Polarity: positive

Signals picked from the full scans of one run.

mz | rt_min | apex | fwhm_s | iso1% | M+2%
759.768 | 2.71 | 6.8e3 | 2 | - | -
957.694 | 2.71 | 6.4e3 | 2 | 89 | -
763.372 | 2.71 | 4.3e3 | 2 | - | -
958.442 | 2.71 | 4.1e3 | 2 | - | -
638.972 | 2.71 | 4.0e3 | 2 | - | -
793.179 | 2.71 | 3.8e3 | 3 | - | -
830.593 | 2.71 | 3.8e3 | 2 | - | -
638.802 | 2.71 | 3.8e3 | 1 | 81 | -
766.156 | 2.71 | 5.6e3 | 2 | 55 | -
684.567 | 2.71 | 5.5e3 | 3 | - | -
570.633 | 2.71 | 4.5e3 | 3 | - | -
684.356 | 2.72 | 5.6e3 | 3 | - | -
486.419 | 2.72 | 5.5e3 | 2 | 98 | -
346.199 | 2.72 | 4.4e3 | 3 | - | -
511.507 | 2.72 | 2.8e4 | 2 | 65 | -
516.306 | 2.72 | 1.3e4 | 2 | 56 | -
512.257 | 2.72 | 8.6e3 | 2 | - | -
622.318 | 2.72 | 8.3e3 | 2 | 80 | -
364.185 | 2.72 | 7.6e3 | 3 | - | -
486.591 | 2.72 | 7.0e3 | 3 | - | -
583.699 | 2.72 | 5.6e3 | 2 | - | -
583.903 | 2.72 | 5.1e3 | 2 | - | -
641.325 | 2.72 | 4.7e3 | 3 | - | -
682.672 | 2.72 | 4.6e3 | 2 | - | -
498.058 | 2.72 | 4.4e3 | 2 | - | -
584.104 | 2.72 | 3.8e3 | 2 | - | -
681.671 | 2.73 | 1.6e4 | 2 | 117 | -
919.701 | 2.73 | 8.8e3 | 2 | 84 | -
736.558 | 2.73 | 8.0e3 | 2 | - | -
735.770 | 2.73 | 7.6e3 | 2 | 53 | -
521.245 | 2.73 | 7.2e3 | 2 | - | -
622.074 | 2.73 | 6.2e3 | 2 | 118 | -
520.996 | 2.73 | 5.7e3 | 2 | 75 | -
578.806 | 2.73 | 5.0e3 | 2 | 56 | -
498.263 | 2.73 | 3.9e3 | 2 | - | -
919.454 | 2.73 | 3.9e3 | 2 | - | -
736.161 | 2.73 | 1.8e4 | 3 | - | -
735.964 | 2.73 | 1.7e4 | 2 | - | -
736.369 | 2.73 | 1.4e4 | 2 | - | -
919.948 | 2.73 | 9.7e3 | 3 | - | -
403.213 | 2.73 | 5.8e3 | 3 | - | -
567.296 | 2.73 | 5.4e3 | 2 | 91 | -
920.447 | 2.73 | 4.6e3 | 3 | - | -
218.974 | 2.73 | 4.4e3 | 3 | - | -
743.754 | 2.73 | 4.1e3 | 2 | - | -
623.306 | 2.73 | 4.0e3 | 4 | - | -
735.971 | 2.74 | 1.5e4 | 3 | - | -
394.874 | 2.74 | 1.3e4 | 2 | 60 | -
591.806 | 2.74 | 4.8e3 | 2 | - | -
491.931 | 2.74 | 4.6e3 | 3 | 89 | -
478.491 | 2.74 | 3.0e4 | 2 | - | -
478.240 | 2.74 | 2.8e4 | 2 | 67 | -
413.882 | 2.74 | 2.3e4 | 2 | 64 | -
637.313 | 2.74 | 1.3e4 | 2 | 97 | -
574.332 | 2.74 | 5.8e3 | 3 | - | -
686.683 | 2.74 | 5.4e3 | 3 | 69 | -
721.760 | 2.74 | 5.4e3 | 3 | - | -
487.728 | 2.74 | 5.3e3 | 1 | 68 | -
721.959 | 2.74 | 5.2e3 | 2 | - | -
426.531 | 2.74 | 5.1e3 | 2 | 68 | -
487.973 | 2.74 | 4.9e3 | 2 | - | -
478.734 | 2.75 | 1.5e4 | 3 | - | -
431.244 | 2.75 | 9.6e3 | 2 | - | -
456.685 | 2.75 | 8.2e3 | 2 | - | -
874.415 | 2.75 | 6.0e3 | 2 | 42 | -
400.585 | 2.75 | 5.2e3 | 2 | - | -
686.848 | 2.75 | 4.9e3 | 3 | - | -
718.045 | 2.75 | 4.6e3 | 2 | 87 | -
722.158 | 2.75 | 3.9e3 | 2 | - | -
432.281 | 2.75 | 2.9e4 | 2 | 19 | -
437.235 | 2.75 | 2.6e4 | 2 | 18 | -
538.784 | 2.75 | 2.5e4 | 2 | - | -
539.032 | 2.75 | 1.5e4 | 3 | - | -
300.199 | 2.75 | 1.3e4 | 3 | 38 | -
539.288 | 2.75 | 7.7e3 | 3 | - | -
548.288 | 2.75 | 5.1e3 | 3 | - | -
431.429 | 2.75 | 4.4e3 | 2 | - | -
717.701 | 2.75 | 4.1e3 | 2 | - | -
378.166 | 2.75 | 4.1e3 | 3 | - | -
506.274 | 2.75 | 3.9e3 | 2 | - | -
384.874 | 2.76 | 1.5e4 | 2 | 62 | -
576.807 | 2.76 | 8.2e3 | 3 | 49 | -
415.252 | 2.76 | 8.2e3 | 2 | - | -
365.865 | 2.76 | 6.9e3 | 2 | - | -
360.238 | 2.76 | 5.5e3 | 3 | - | -
534.542 | 2.76 | 4.1e3 | 2 | - | -
397.522 | 2.76 | 4.0e3 | 2 | - | -
688.772 | 2.76 | 1.3e4 | 2 | 58 | -
263.138 | 2.76 | 6.6e3 | 3 | - | -
669.797 | 2.76 | 5.6e3 | 2 | - | -
579.838 | 2.76 | 5.2e3 | 2 | 87 | -
680.787 | 2.76 | 4.7e3 | 2 | - | -
534.286 | 2.76 | 3.9e3 | 2 | - | -
343.131 | 2.77 | 7.9e3 | 1 | - | -
525.868 | 2.77 | 6.9e3 | 2 | - | -
580.087 | 2.77 | 6.2e3 | 2 | - | -
526.065 | 2.77 | 5.2e3 | 2 | - | -
525.670 | 2.77 | 4.9e3 | 1 | - | -
507.936 | 2.77 | 4.4e3 | 3 | 85 | -
772.777 | 2.77 | 4.2e3 | 2 | 114 | -
